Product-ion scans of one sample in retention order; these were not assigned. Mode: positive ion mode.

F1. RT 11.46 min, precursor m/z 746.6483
117.092:7 175.131:9 309.277:100 310.283:19 311.288:11 331.206:6 389.252:5 400.265:5 409.267:11 410.264:6 438.286:11 438.789:6 439.286:6 447.294:5 467.299:6 467.809:6 496.332:6 505.338:9 525.851:6 574.385:5 583.896:7 621.420:11 679.453:7 737.499:13 738.519:5 743.574:7 744.838:40 746.655:5

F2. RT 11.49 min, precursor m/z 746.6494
117.091:6 183.210:6 309.278:100 310.278:23 311.288:8 380.749:6 389.251:8 409.264:12 409.770:9 438.282:9 447.289:9 467.307:12 467.817:6 496.323:9 496.835:7 505.340:8 525.349:8 525.851:8 554.367:5 554.869:8 563.375:9 583.395:6 621.422:6 679.464:7 737.497:9 743.577:7 744.840:55 746.654:8

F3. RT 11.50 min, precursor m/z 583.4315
97.100:2 109.103:3 111.081:2 113.094:2 119.083:2 121.101:2 133.101:2 145.098:3 227.207:2 255.221:2 255.284:3 265.250:3 280.252:2 299.163:7 300.157:4 301.173:2 317.249:2 323.084:2 323.262:6 327.224:3 328.230:3 333.243:2 517.365:3 523.202:2 580.165:3 581.302:2 581.417:3 581.477:100

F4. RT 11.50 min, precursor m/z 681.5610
125.095:2 141.093:2 153.091:2 205.121:3 207.135:2 209.118:4 223.127:2 243.105:2 243.137:2 262.252:2 279.157:6 283.261:7 284.265:6 297.166:3 337.105:44 338.107:11 339.110:2 343.225:4 361.231:2 362.239:4 365.134:100 366.138:24 367.146:3 371.253:2 401.232:14 678.539:2 679.541:5 681.563:97

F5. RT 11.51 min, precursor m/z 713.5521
81.069:6 95.087:8 131.071:5 133.097:8 191.180:6 227.193:6 228.199:19 233.073:10 285.136:6 298.265:6 309.213:7 331.148:7 364.244:6 401.227:15 401.269:5 403.245:11 411.244:7 421.349:6 427.228:7 429.253:6 643.458:11 709.586:9 710.569:20 710.611:14 711.487:11 711.548:12 711.607:14 713.548:100

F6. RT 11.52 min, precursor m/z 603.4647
95.048:4 128.113:4 138.101:4 145.102:5 146.105:4 158.963:4 171.118:4 189.167:4 281.244:4 293.184:7 297.273:4 302.185:5 317.170:14 319.186:100 319.220:23 319.302:4 320.232:3 321.199:4 321.243:10 325.201:3 365.135:10 366.136:7 383.323:4 461.361:3 504.461:4 554.360:4 601.473:22 603.458:44

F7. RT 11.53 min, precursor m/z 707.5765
105.066:1 153.089:1 163.082:1 165.085:2 177.164:2 183.103:1 226.950:1 227.201:26 228.202:6 280.261:1 283.260:2 309.276:4 310.281:7 311.294:9 312.296:2 353.240:2 365.135:72 366.138:15 367.139:5 396.261:2 410.272:1 427.204:4 451.278:2 485.340:1 643.466:2 704.662:2 705.535:3 707.578:100

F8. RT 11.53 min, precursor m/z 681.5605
139.074:2 153.090:3 209.118:3 222.112:2 223.128:4 227.201:2 267.166:2 279.161:3 283.262:4 284.264:2 297.166:2 337.103:39 338.112:7 339.116:2 343.228:2 361.234:4 362.227:2 365.135:100 366.138:22 367.137:4 379.242:3 399.310:2 401.224:5 401.267:2 678.534:2 679.492:3 679.543:6 681.560:62

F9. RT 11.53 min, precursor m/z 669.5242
99.084:4 135.113:2 187.108:2 227.196:7 228.205:5 244.181:2 283.266:3 296.258:2 297.161:2 309.278:4 311.293:3 323.252:3 325.198:13 355.276:3 365.135:17 366.139:6 367.237:2 383.218:3 385.228:5 387.250:11 406.246:2 411.358:5 599.465:3 629.093:3 666.512:4 666.576:9 667.517:4 669.526:100

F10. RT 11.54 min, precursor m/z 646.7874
99.083:8 115.076:20 117.093:16 157.120:11 175.133:27 215.144:8 233.174:11 255.147:8 309.274:13 313.199:9 331.199:14 337.104:100 371.242:10 379.241:8 380.241:16 389.255:17 438.283:9 445.279:25 447.294:44 496.833:14 505.345:15 525.342:10 561.349:14 563.365:29 613.427:8 621.413:26 643.488:14 644.471:18

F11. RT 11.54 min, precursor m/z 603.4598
99.046:4 107.971:3 180.115:3 213.160:3 227.185:5 259.062:3 261.149:5 264.205:4 283.246:4 292.197:3 297.278:5 306.192:3 317.170:10 319.185:100 320.188:16 322.199:3 337.095:5 347.225:5 355.285:4 365.136:11 384.316:4 413.374:3 422.995:3 424.323:3 467.297:3 601.319:3 601.469:18 603.458:21

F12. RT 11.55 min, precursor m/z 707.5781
100.112:2 113.065:2 124.084:2 151.117:3 189.172:2 227.199:27 233.071:2 259.170:2 265.138:2 267.157:2 307.255:2 309.277:7 310.275:8 311.288:10 312.298:2 337.108:5 365.132:79 365.215:2 366.140:16 372.249:2 427.255:3 704.498:2 704.600:2 704.627:3 705.477:2 705.531:2 705.570:3 707.579:100

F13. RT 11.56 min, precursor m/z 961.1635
115.075:11 117.093:28 175.133:24 186.124:18 197.115:10 233.172:22 244.168:18 291.213:18 302.703:13 331.230:23 349.267:10 360.242:13 371.233:8 418.283:11 447.298:11 487.311:8 563.384:14 736.485:8 737.498:16 738.498:13 853.588:11 956.707:12 957.674:14 957.706:15 958.180:52 958.682:72 959.207:37 961.161:100

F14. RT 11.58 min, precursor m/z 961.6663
117.090:23 157.118:18 176.136:9 215.144:13 233.170:15 251.186:8 291.214:8 302.206:14 331.216:7 389.259:14 447.293:21 503.321:10 505.331:10 621.427:7 677.442:9 679.451:12 737.518:12 738.510:8 795.537:20 796.559:9 853.583:8 949.673:8 957.685:20 958.178:44 958.692:100 959.207:25 959.675:45 961.664:91

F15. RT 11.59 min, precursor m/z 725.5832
137.172:7 189.171:8 197.119:9 197.225:8 211.092:7 217.164:7 227.190:11 249.145:7 252.271:7 283.260:11 284.264:16 289.214:11 309.273:8 317.971:7 337.101:17 353.246:7 377.234:11 385.239:11 389.260:8 397.282:7 411.282:8 437.308:9 582.886:9 594.427:7 603.420:8 708.617:11 723.565:43 725.586:100

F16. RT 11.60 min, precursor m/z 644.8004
99.077:21 115.075:52 117.089:65 137.105:31 157.120:29 175.132:77 185.115:22 186.124:40 233.174:77 291.212:36 331.206:29 371.241:42 380.243:22 389.255:75 409.260:21 409.766:25 429.280:25 438.297:31 445.277:40 447.288:72 448.295:22 505.336:100 506.343:27 554.368:26 563.372:44 564.374:38 621.415:66 622.426:27

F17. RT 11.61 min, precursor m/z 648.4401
115.078:4 117.089:5 175.132:5 215.139:3 233.175:7 273.182:3 291.211:2 337.103:100 338.105:9 351.221:3 380.245:3 389.245:5 409.263:4 438.285:3 438.796:4 447.292:12 467.302:3 496.328:3 503.311:2 505.333:9 506.334:3 563.376:5 564.377:3 619.399:2 621.423:8 645.469:6 646.464:3 648.438:18

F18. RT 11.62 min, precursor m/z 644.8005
115.075:29 117.091:81 157.121:37 175.132:97 186.124:22 233.174:100 234.179:21 244.164:39 255.155:23 291.216:27 331.204:28 387.234:22 389.249:76 390.246:22 409.267:35 438.785:20 445.277:42 447.291:76 467.307:27 483.345:20 487.321:26 496.330:20 505.336:93 506.344:25 525.338:20 563.372:67 564.379:55 621.419:69

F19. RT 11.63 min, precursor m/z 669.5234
227.199:6 243.099:5 283.263:16 309.277:10 311.293:8 325.199:31 326.195:6 333.177:4 337.098:6 343.227:5 365.131:35 383.221:9 385.230:28 386.241:11 387.251:16 391.330:4 413.260:5 469.370:5 599.455:17 599.512:5 600.463:14 648.463:5 649.115:7 665.586:5 666.562:15 667.492:11 667.544:14 669.523:100

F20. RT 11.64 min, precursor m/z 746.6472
117.091:22 175.142:19 309.276:83 310.282:27 351.227:17 380.245:33 389.245:34 409.265:37 409.762:22 429.276:23 438.291:49 438.775:20 447.290:50 467.305:46 467.811:18 496.331:47 496.835:20 505.330:33 525.348:28 525.848:28 554.371:20 583.388:18 621.417:21 676.574:23 677.583:19 679.460:20 737.495:33 744.844:100

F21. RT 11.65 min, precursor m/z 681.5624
107.086:1 139.077:2 151.112:2 163.144:2 195.096:2 223.134:1 227.201:1 283.263:4 284.264:5 285.269:2 297.164:1 337.104:42 338.105:9 339.100:2 361.237:2 365.133:85 365.372:2 366.139:21 367.135:2 369.170:1 385.239:1 401.226:3 619.064:1 678.523:2 678.591:2 679.161:1 679.552:11 681.560:100

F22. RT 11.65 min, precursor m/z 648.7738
117.091:7 175.132:8 186.125:6 215.144:3 233.173:7 244.165:4 291.223:5 313.194:5 331.205:3 337.104:100 338.110:12 380.244:7 389.249:8 409.267:9 438.288:7 438.792:3 447.291:13 448.304:4 496.327:3 505.331:11 506.338:3 525.344:4 561.360:4 563.375:8 564.381:3 621.418:9 622.426:5 648.776:17

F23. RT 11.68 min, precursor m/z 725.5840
108.084:16 109.106:31 124.086:16 169.067:19 175.130:24 177.167:23 189.166:22 223.130:22 241.200:15 248.172:16 265.148:14 283.262:53 294.317:15 382.147:17 387.264:15 411.376:14 414.304:16 415.283:14 444.356:16 510.315:16 522.242:15 526.343:14 535.410:16 565.463:15 659.525:15 722.569:25 723.563:100 723.803:16

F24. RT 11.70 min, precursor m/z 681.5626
167.113:2 183.104:2 207.137:1 227.194:2 241.217:3 243.091:2 280.272:2 283.263:4 284.272:5 285.267:5 325.215:1 337.102:48 338.106:9 343.221:2 349.265:1 361.237:3 365.134:98 366.142:23 367.141:5 379.245:2 401.231:3 558.480:2 645.440:2 678.469:2 678.535:2 678.603:2 679.548:8 681.561:100

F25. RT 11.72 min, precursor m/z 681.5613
111.080:2 135.114:1 153.093:2 183.103:4 189.131:2 223.135:1 227.200:6 235.170:1 250.239:1 283.260:5 284.265:6 285.270:2 337.103:42 337.223:1 338.105:6 339.120:2 361.232:5 362.239:4 365.136:100 366.141:17 367.143:3 395.243:2 401.228:6 501.392:1 645.447:2 678.584:2 679.543:10 681.563:83

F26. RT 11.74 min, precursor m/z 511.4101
227.140:100 228.141:17 245.165:6 283.264:12 284.262:5 309.267:6 316.270:5 426.206:5 491.985:5 511.406:45

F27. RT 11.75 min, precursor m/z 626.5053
123.117:11 147.123:16 149.136:14 167.104:15 168.107:14 183.102:30 195.101:56 199.151:11 211.092:16 211.246:11 252.880:11 259.169:16 289.217:13 309.281:14 311.301:11 317.170:80 318.183:12 323.252:18 337.107:19 345.203:11 397.293:11 447.308:12 471.380:27 472.374:15 623.508:15 623.545:19 624.471:31 626.506:100

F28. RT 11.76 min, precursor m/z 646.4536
115.076:20 117.092:67 157.103:19 157.122:48 175.133:74 186.124:54 215.147:37 233.174:76 273.185:25 291.218:30 313.200:15 331.207:18 337.102:24 371.239:26 380.243:31 389.250:75 409.269:31 438.286:33 447.291:100 448.296:16 467.315:25 496.323:19 505.335:90 506.339:21 561.354:17 563.374:73 621.419:65 622.422:33

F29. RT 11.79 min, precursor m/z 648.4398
117.092:16 157.122:10 175.132:13 186.124:18 233.173:24 244.163:8 273.183:12 291.214:9 313.196:10 331.209:9 337.104:100 338.108:18 380.245:12 389.252:21 409.259:13 429.279:11 438.284:16 438.780:7 447.294:28 448.296:10 496.332:12 503.317:7 505.334:21 563.376:20 564.380:8 621.419:22 622.431:10 648.440:59

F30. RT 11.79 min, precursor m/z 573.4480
95.086:5 97.101:4 124.086:4 133.082:4 176.113:4 227.200:100 228.199:5 233.114:29 234.114:4 255.082:4 255.226:8 261.110:5 261.148:13 262.147:4 263.166:8 283.224:4 283.265:15 291.194:15 292.187:7 319.190:5 337.106:18 365.130:5 366.144:11 381.357:4 437.910:4 570.447:4 571.427:4 573.451:22

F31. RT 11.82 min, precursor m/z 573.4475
89.061:3 141.132:2 145.099:2 158.963:2 177.111:2 226.950:4 227.199:100 228.201:2 231.038:2 233.110:9 255.230:16 261.114:5 261.145:9 262.148:2 263.159:2 266.102:3 269.245:4 283.289:2 291.189:24 292.193:4 320.237:3 322.212:4 337.103:9 365.140:3 366.138:4 373.298:2 571.439:2 573.447:16

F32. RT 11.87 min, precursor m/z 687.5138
133.093:9 153.106:10 173.119:9 177.163:8 226.960:8 235.126:12 236.091:9 266.257:9 285.199:7 305.179:8 317.175:12 349.316:7 375.247:15 387.244:16 391.253:10 401.222:14 403.244:100 404.243:15 409.262:10 447.291:7 619.474:8 621.418:9 641.913:10 648.432:12 683.538:9 684.559:25 685.506:37 687.523:33

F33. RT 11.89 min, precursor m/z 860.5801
85.066:8 115.077:7 117.089:19 149.133:8 157.124:8 166.124:12 186.127:7 205.199:8 207.134:8 233.175:27 367.287:7 438.292:8 447.804:9 467.306:8 525.859:8 554.365:15 563.379:13 621.414:17 662.602:8 681.612:10 783.575:8 790.604:11 792.596:100 793.596:46 794.596:20 853.600:12 857.672:10 858.605:11

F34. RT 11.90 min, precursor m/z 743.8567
99.081:22 115.076:30 117.090:36 157.122:32 175.132:46 186.125:47 206.142:24 215.148:40 233.174:100 234.177:26 291.216:41 309.280:34 337.110:21 389.252:51 409.267:31 438.281:22 438.791:28 447.295:49 467.813:20 496.335:21 505.331:56 563.380:37 621.415:32 679.456:40 680.460:26 737.498:46 738.500:22 741.587:50

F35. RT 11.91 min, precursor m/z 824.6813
109.103:9 123.116:9 127.077:8 131.069:7 133.095:14 183.213:11 190.100:7 201.016:8 203.139:9 221.240:8 227.238:13 255.232:100 256.234:17 257.148:9 285.187:9 297.281:27 298.283:9 325.196:9 471.304:8 495.332:9 496.852:9 511.416:13 567.426:9 626.493:8 821.665:12 822.240:13 822.664:18 824.681:33

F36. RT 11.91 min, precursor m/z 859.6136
117.090:21 135.119:11 157.128:9 175.133:24 186.109:9 227.163:13 231.214:10 233.171:8 234.170:8 329.251:11 409.265:8 418.288:11 448.256:8 465.327:9 505.330:11 516.846:13 541.414:18 621.426:9 679.455:8 732.540:8 744.540:9 792.597:100 793.604:50 794.610:27 795.539:10 855.596:8 857.618:16 857.681:13

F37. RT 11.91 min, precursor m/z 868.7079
113.130:10 136.120:10 158.125:11 163.068:10 175.135:12 181.209:8 215.091:9 221.142:10 227.178:11 255.232:100 256.234:20 269.207:8 298.976:8 327.205:10 365.144:9 385.158:9 397.277:8 409.274:9 442.338:9 460.898:9 477.365:9 491.178:8 529.391:9 569.920:10 799.642:8 816.712:9 864.691:12 866.696:45

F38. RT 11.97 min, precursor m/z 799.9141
115.074:25 117.092:53 157.118:17 175.133:100 233.177:83 251.188:18 255.159:16 279.200:18 291.216:24 302.703:17 349.258:16 364.243:18 389.249:28 438.293:18 447.292:31 503.382:15 505.329:19 523.373:16 563.373:26 616.461:15 621.413:17 679.461:31 737.502:17 738.510:19 795.554:34 796.547:15 797.583:33 797.638:18

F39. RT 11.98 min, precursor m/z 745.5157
115.076:23 117.092:56 157.125:31 175.133:46 186.124:26 215.146:30 234.176:23 273.196:21 309.278:39 310.279:23 337.105:21 380.248:22 389.245:28 438.284:31 438.782:28 447.293:72 467.300:17 505.333:36 563.372:17 583.893:18 621.419:35 679.458:33 680.469:21 737.503:47 741.580:27 742.587:22 743.558:49 745.509:100

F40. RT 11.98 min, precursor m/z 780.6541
113.135:6 119.084:6 123.041:7 207.100:6 255.231:100 256.231:15 269.243:6 271.196:5 283.264:13 297.282:10 299.142:5 319.220:6 376.290:7 423.359:6 446.275:5 469.286:9 496.329:6 501.321:5 603.901:5 621.413:6 645.463:11 645.698:6 710.449:6 726.536:5 776.646:6 777.631:13 778.558:13 780.654:26

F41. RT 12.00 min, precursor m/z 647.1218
99.080:5 117.091:12 135.117:5 137.108:3 157.124:6 176.137:3 233.172:6 249.112:3 291.212:7 313.193:6 331.210:3 337.104:100 365.141:4 389.250:11 409.269:4 438.289:4 438.790:6 445.271:4 447.292:18 448.286:4 503.311:4 505.333:8 554.388:4 563.382:4 564.380:6 621.424:10 644.523:4 645.502:17

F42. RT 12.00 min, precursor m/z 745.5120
175.127:31 186.125:42 226.953:28 233.173:26 234.174:23 247.829:24 309.276:37 337.104:42 389.248:31 438.284:26 447.294:66 467.309:43 467.814:33 468.805:22 496.323:27 496.829:22 505.329:34 505.365:25 554.383:24 563.375:28 670.965:28 679.465:23 737.504:30 738.494:28 741.578:41 742.593:28 743.596:54 745.512:100

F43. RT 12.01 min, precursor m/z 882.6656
150.111:9 176.134:12 216.923:12 227.234:10 276.178:9 277.896:9 311.290:28 312.300:9 317.203:11 365.137:9 385.231:9 438.782:11 487.571:8 496.298:9 496.340:9 496.816:10 510.328:10 567.450:9 652.447:11 669.441:11 691.437:9 695.558:9 879.581:8 879.676:16 880.644:27 880.690:21 880.955:11 882.668:100

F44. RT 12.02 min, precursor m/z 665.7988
115.075:3 117.091:7 157.126:5 175.134:9 185.114:5 186.127:3 226.953:4 233.171:9 243.159:3 273.188:4 325.197:4 337.101:4 351.726:3 365.135:9 366.136:3 380.238:3 389.255:9 409.266:5 438.285:6 447.289:7 503.316:5 505.329:9 561.374:3 563.374:4 621.415:6 622.417:4 663.466:3 663.552:100

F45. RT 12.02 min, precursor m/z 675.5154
151.112:3 155.139:3 157.109:3 181.130:2 183.137:4 275.119:3 283.261:33 284.264:4 307.264:4 309.279:7 325.272:7 335.212:3 337.102:41 338.135:3 345.210:4 361.201:2 361.231:2 363.206:4 365.133:100 367.226:3 389.233:6 451.253:2 451.289:2 529.425:3 563.395:13 673.496:5 673.539:7 675.513:30

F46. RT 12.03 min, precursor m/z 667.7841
117.090:20 186.122:14 197.119:17 226.951:18 228.146:15 233.174:20 263.127:15 267.170:14 281.141:18 325.204:17 351.214:17 365.133:57 366.129:14 389.247:24 408.262:12 409.269:12 418.277:13 447.289:25 467.810:29 503.327:16 505.332:22 525.355:20 563.383:19 564.371:12 621.411:29 664.554:71 665.555:100 667.786:52

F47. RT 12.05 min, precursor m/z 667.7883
115.076:15 157.105:15 157.119:14 175.130:21 215.144:23 244.165:15 273.184:32 281.137:20 309.277:16 313.201:19 325.201:29 331.204:14 331.250:23 342.217:14 365.133:62 389.251:24 390.248:15 409.270:22 438.288:21 447.300:32 467.293:21 505.333:18 563.376:21 621.417:23 663.558:24 664.557:100 665.557:96 667.786:92

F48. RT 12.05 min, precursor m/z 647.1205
117.090:8 157.127:5 175.139:4 186.127:9 197.117:4 201.166:3 203.183:5 213.163:6 234.181:4 255.228:5 313.195:5 317.178:3 321.195:4 337.104:100 342.717:3 363.264:4 389.256:12 403.273:4 410.269:4 447.294:11 505.341:5 506.331:4 524.346:4 563.368:4 565.370:3 621.427:6 644.504:8 645.484:13

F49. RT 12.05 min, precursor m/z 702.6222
90.977:5 133.081:4 155.104:5 177.075:4 209.154:4 223.071:5 226.951:10 243.100:4 266.261:5 266.991:4 309.277:100 310.283:13 311.295:11 312.297:6 330.186:5 337.241:4 355.077:7 357.241:4 359.218:4 363.249:5 365.135:25 418.272:5 421.352:5 471.072:5 645.464:7 679.480:5 699.518:7 700.575:7

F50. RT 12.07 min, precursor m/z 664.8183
99.081:20 115.074:23 117.091:84 157.121:33 175.131:43 186.120:26 233.173:100 251.188:18 273.187:19 283.261:23 291.217:22 311.291:28 325.201:24 331.218:20 365.138:44 366.139:20 389.250:41 445.278:24 447.292:73 448.300:18 505.334:70 561.365:29 563.374:19 564.384:25 565.391:21 619.401:23 621.422:44 662.540:29

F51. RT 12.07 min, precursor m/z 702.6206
97.100:7 109.064:7 133.070:9 133.095:9 145.099:6 151.078:6 159.135:6 165.103:7 183.107:6 195.134:8 202.123:7 208.139:6 215.126:6 234.223:8 247.245:7 249.112:6 301.295:6 309.277:100 310.277:21 349.321:6 353.273:6 361.237:10 365.136:61 616.530:7 635.573:8 641.418:8 699.559:17 700.539:11

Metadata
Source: Homo sapiens
Acquired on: maXis
Study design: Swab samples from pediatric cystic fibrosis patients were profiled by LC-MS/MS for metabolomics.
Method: maXis LC-MS/MS
Clinical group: pediatric cystic fibrosis
Data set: Pediatric CF samples
MassIVE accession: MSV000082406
